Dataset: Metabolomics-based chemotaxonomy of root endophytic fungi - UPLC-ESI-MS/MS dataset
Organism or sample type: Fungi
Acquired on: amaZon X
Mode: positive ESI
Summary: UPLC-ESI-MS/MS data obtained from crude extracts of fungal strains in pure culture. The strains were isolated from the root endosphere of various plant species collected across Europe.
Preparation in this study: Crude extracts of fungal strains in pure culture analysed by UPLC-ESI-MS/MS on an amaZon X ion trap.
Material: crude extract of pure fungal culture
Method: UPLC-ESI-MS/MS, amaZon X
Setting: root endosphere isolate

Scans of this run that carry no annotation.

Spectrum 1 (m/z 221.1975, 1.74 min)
135.1154:318 162.0526:97 163.1438:153 176.0513:165 178.8413:999 191.0619:939 193.1472:514 201.8656:332 203.1780:665 203.8994:191 204.1026:74 204.9840:65

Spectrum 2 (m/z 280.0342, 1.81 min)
133.1227:36 138.0208:35 142.1743:64 148.0523:89 153.0302:62 154.1075:35 167.0887:45 179.1339:44 180.0425:999 181.0119:115 182.1654:52 217.2093:41 231.0118:41 234.9516:43 236.9337:39 248.1365:40 252.0793:78 261.0901:59 262.1107:99 262.9348:54 263.1765:133 263.9314:48

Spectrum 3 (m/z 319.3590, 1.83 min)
192.0284:62 211.0155:331 212.1178:120 223.1042:40 247.0107:30 255.1967:36 264.9874:128 276.8111:46 283.0706:159 290.0484:96 290.9897:35 300.0781:66 301.0571:999 301.9939:92 302.1611:32

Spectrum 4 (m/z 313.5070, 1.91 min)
109.1012:778 121.1469:417 123.1635:630 135.1794:561 172.1783:381 214.9593:345 225.1472:341 227.2225:389 229.0575:583 232.0568:401 239.1470:677 246.0553:420 253.0358:533 267.2094:999 268.1219:609 278.0846:327 285.0093:401 285.9526:477 295.1521:559 296.0211:529 296.9278:358 300.2407:384

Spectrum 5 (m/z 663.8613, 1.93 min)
338.0800:74 435.0119:69 495.2448:175 496.1735:154 516.0531:59 551.2608:852 552.2939:347 553.2294:68 606.0853:88 607.3237:999 608.2073:272 608.4937:174 615.2759:61 616.8320:75 617.0466:104 627.0850:76 628.9263:58 634.1757:123 644.0551:94 646.2321:77 649.3034:81 651.0844:94

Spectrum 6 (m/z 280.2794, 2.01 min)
148.0037:48 151.1068:36 153.0194:105 165.0203:42 165.9994:40 180.0198:999 181.1245:80 182.0488:172 218.9712:71 219.8708:37 220.9592:45 230.1233:85 230.9982:44 235.0955:33 236.8898:57 243.2391:42 253.2554:46 261.1083:63 262.8581:66 263.1706:67 268.9022:71 276.8867:69

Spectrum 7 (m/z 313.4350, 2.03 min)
185.0990:363 191.0530:201 191.9907:189 208.9906:254 211.1158:186 227.1236:999 229.2310:293 230.0214:216 239.1415:253 253.0217:234 255.0166:240 257.1896:618 267.0512:343 272.8050:617 277.1483:327 278.2004:363 286.9594:236 288.3289:276 294.0145:263 295.1721:490 296.2269:403 297.1474:241

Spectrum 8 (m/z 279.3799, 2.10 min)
120.0040:78 123.0218:48 147.9010:37 149.0086:31 150.1487:65 153.1370:120 174.0217:32 179.0218:39 180.0318:999 182.0250:144 190.0845:44 218.9985:116 219.9507:32 222.1781:34 230.0868:42 234.1647:40 243.1368:39 249.1379:35 251.0124:30 259.7720:31 261.1543:47

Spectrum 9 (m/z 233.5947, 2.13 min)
119.1115:440 135.9594:420 153.0423:268 159.2089:386 162.1474:217 172.9909:226 174.0475:448 175.1156:536 177.1452:500 179.0002:815 183.1155:247 186.9282:205 192.0807:577 193.2091:291 204.0086:341 205.1796:341 211.9222:272 215.1027:801 216.0055:999 218.9902:268 222.9908:505 229.7724:422

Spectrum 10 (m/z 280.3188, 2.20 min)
109.1415:62 119.9850:58 148.0941:80 153.0896:144 179.1992:53 180.0751:999 181.0353:93 182.0612:50 219.0941:71 236.9955:33 245.1182:83 248.1352:32 249.0586:47 259.2423:60 261.2137:44 262.1172:56 263.1802:123

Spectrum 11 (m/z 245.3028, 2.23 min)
120.1273:964 144.0791:117 147.9847:109 160.0529:133 161.0843:243 172.9653:242 187.9592:219 189.0517:138 199.1736:403 200.1465:156 201.1463:110 202.1159:176 203.9097:276 215.8663:121 216.1647:153 217.0176:999 218.2122:132 221.8032:517 224.8969:103 226.1058:313 227.9921:195 231.0533:200

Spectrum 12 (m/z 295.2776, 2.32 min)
118.0579:393 143.0843:286 159.1467:383 179.2094:238 182.0219:335 210.0221:322 238.9645:430 239.1449:687 240.1285:610 248.9261:260 253.0330:531 256.9290:333 260.0448:340 265.0847:255 267.0206:617 271.7097:292 276.0961:522 276.9994:999 281.0623:306 287.1779:540 290.9317:444 291.6783:260

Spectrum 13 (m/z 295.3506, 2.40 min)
131.0840:731 140.0220:257 169.9907:319 192.0530:234 209.2406:208 211.0119:442 212.1157:389 217.0217:291 223.1232:276 225.9611:227 235.8180:272 239.1678:583 246.1154:368 252.1830:193 252.9902:226 259.1159:304 272.9627:193 275.7714:531 276.0511:269 276.9828:999 277.2286:549 286.8032:390

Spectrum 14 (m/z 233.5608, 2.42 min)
139.1156:320 141.0179:239 147.1584:138 154.9285:307 158.0220:194 158.9593:163 174.0568:183 175.0537:240 175.8972:209 187.0210:149 188.9444:152 189.1394:168 189.9676:426 192.0130:911 193.9906:190 205.1472:254 213.9444:457 215.0543:999 215.8018:315 217.1139:283 218.0830:122 231.8655:614

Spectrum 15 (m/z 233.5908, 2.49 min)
129.8344:142 157.1151:155 164.0533:267 167.0219:155 172.0722:486 173.1155:183 174.0837:143 175.0844:195 185.0529:162 185.8964:231 186.9928:414 187.8832:493 189.8814:330 205.1133:532 206.0209:150 206.9081:274 207.1346:194 213.9836:999 215.0829:320 216.2717:154 217.0363:577 224.0219:181

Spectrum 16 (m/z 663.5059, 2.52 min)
305.1467:91 495.2175:135 496.2039:61 549.1871:65 551.2635:716 552.2545:212 553.2648:100 589.8192:103 603.4919:66 607.2637:999 607.9535:128 608.2762:514 608.8932:78 616.0649:108 617.1432:135 617.9244:79 622.9291:70 624.1680:92 625.8625:107 644.1985:84 646.0889:114 646.8785:77

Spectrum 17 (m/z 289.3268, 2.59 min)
105.0845:78 112.1154:104 130.0218:132 134.1625:118 211.0718:990 213.0842:105 225.0845:87 230.1155:109 232.0503:203 240.9740:510 241.1629:189 244.7404:104 247.1151:77 253.0274:195 256.2028:169 260.1132:144 261.0147:248 261.9758:91 262.9422:77 271.0689:999 272.0424:262 273.0117:430

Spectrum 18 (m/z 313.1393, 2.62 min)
103.1078:583 123.0787:462 151.1152:261 165.0843:304 171.0503:350 172.9586:234 221.1467:489 228.1991:656 241.9905:444 248.9905:330 253.0906:628 253.2367:348 256.0993:582 257.2632:480 258.2281:439 267.1620:999 277.2285:721 285.2129:263 295.0085:457 296.1795:364 298.0106:369 311.1467:528

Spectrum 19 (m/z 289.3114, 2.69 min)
122.0615:255 134.0654:198 137.0408:260 157.0218:201 159.9908:206 163.0843:421 199.0844:261 211.0597:792 212.0147:385 222.8657:492 229.2094:270 230.1156:180 241.0354:639 241.9478:217 242.9284:286 250.3031:317 253.0723:395 261.1382:215 262.8890:160 270.1133:270 270.9127:997 271.1648:999

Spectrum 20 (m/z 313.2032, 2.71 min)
109.1046:999 175.9278:274 185.1156:665 187.1195:323 189.1179:389 211.0531:357 219.0708:500 221.0534:439 227.2159:318 237.0840:324 251.1689:278 253.1531:298 257.1169:723 267.1076:954 269.8965:342 271.1909:543 276.3032:265 277.9620:463 291.0847:270 293.9102:533 295.0112:848 298.9902:243

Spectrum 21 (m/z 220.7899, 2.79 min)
123.0855:738 159.0527:491 160.0836:513 161.1233:526 162.9903:360 177.1365:33 178.1395:589 179.0842:333 190.1555:999 190.9547:69 195.9590:378 202.0596:985 203.0846:410 203.9618:249

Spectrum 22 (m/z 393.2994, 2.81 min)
173.0764:273 199.1101:197 227.1235:359 233.0418:285 261.9259:318 262.0891:294 267.1661:938 268.0656:846 269.2239:999 283.1786:251 297.1571:224 329.8348:310 332.7485:259 357.3029:203 360.1011:219 365.9727:285 369.7494:230 374.0149:268 375.0287:453 375.9097:473 376.2998:448 377.2452:243

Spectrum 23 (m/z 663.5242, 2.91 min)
283.8030:92 380.8246:81 495.2742:84 496.0702:83 501.1814:90 551.2159:749 552.2240:383 567.6470:108 571.9484:86 600.8481:87 607.2776:999 607.5208:129 608.3704:548 617.1633:93 617.8633:108 638.7617:110 639.0999:120 642.0282:158 644.9611:132 647.3066:91 653.0453:145 655.6797:95

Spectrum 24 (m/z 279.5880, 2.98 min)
128.9906:74 142.1782:43 153.0556:105 176.0866:71 176.9341:44 180.0120:999 181.1153:62 182.0814:180 201.0179:71 209.1306:76 218.9831:88 219.9943:131 234.8917:146 238.9736:51 243.1720:58 248.1548:47 249.0115:77 261.0231:57 262.0241:50 263.1909:127 267.0216:56 276.8345:93

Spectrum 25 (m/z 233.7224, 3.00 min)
135.8651:287 144.9663:595 153.0518:347 157.0530:313 161.9783:313 171.0784:774 171.9907:317 173.1500:344 175.0511:999 175.8966:401 179.0530:795 185.0567:410 189.0463:425 189.2118:564 189.9767:590 206.0993:423 207.0048:611 209.2411:276 215.0334:864 216.0219:592 217.0323:859 219.9907:260

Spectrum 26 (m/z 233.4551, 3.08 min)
114.1154:361 121.0533:537 145.0365:403 148.0220:197 158.0220:482 172.0842:352 175.2086:308 186.0207:151 187.1068:440 191.0219:603 198.0217:323 204.9591:213 206.0252:167 206.9283:999 209.1154:254 211.9274:272 213.9616:535 215.0212:356 216.1547:521 216.2124:128 218.0426:411 224.2417:234

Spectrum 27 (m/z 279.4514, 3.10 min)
147.9793:37 149.9703:46 180.0366:999 180.9595:31 182.0639:162 200.9834:45 202.1248:40 207.1327:40 219.0011:93 220.0409:40 234.9724:64 235.9191:47 236.1198:33 238.8352:30 243.1760:61 251.9912:43 260.7718:33 262.0673:147 264.0413:52 266.9926:36

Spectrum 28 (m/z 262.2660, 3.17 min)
130.0431:78 157.9385:780 162.0216:77 172.0051:117 175.9868:442 187.9843:238 189.9059:476 194.0710:99 200.0530:89 203.8985:568 207.0234:75 217.9388:844 218.9792:89 221.9703:102 222.2737:111 222.9448:119 234.0024:999 234.9763:696 238.1441:134 243.9871:182 245.0961:174 250.9415:179

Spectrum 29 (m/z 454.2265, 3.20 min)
255.8707:53 263.9905:131 290.9969:60 291.9619:190 292.9615:96 336.6882:55 350.9150:67 351.9642:67 378.8025:145 379.9518:64 380.8668:51 408.0092:185 408.9569:75 425.0346:108 426.0613:999 427.0522:299 428.0667:74 435.9926:73 436.9470:57 437.9826:69 444.1424:102 445.2076:81

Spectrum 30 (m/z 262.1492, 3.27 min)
157.9322:999 161.0804:68 175.9139:563 187.9586:130 189.0220:89 189.9375:238 194.0526:90 203.9055:667 215.0373:69 217.9495:512 221.2584:68 221.9214:67 231.0220:58 231.8786:96 233.9789:687 234.9837:492 235.9971:58 238.0218:55 244.0351:73 245.1210:107 250.0220:63 253.2014:57
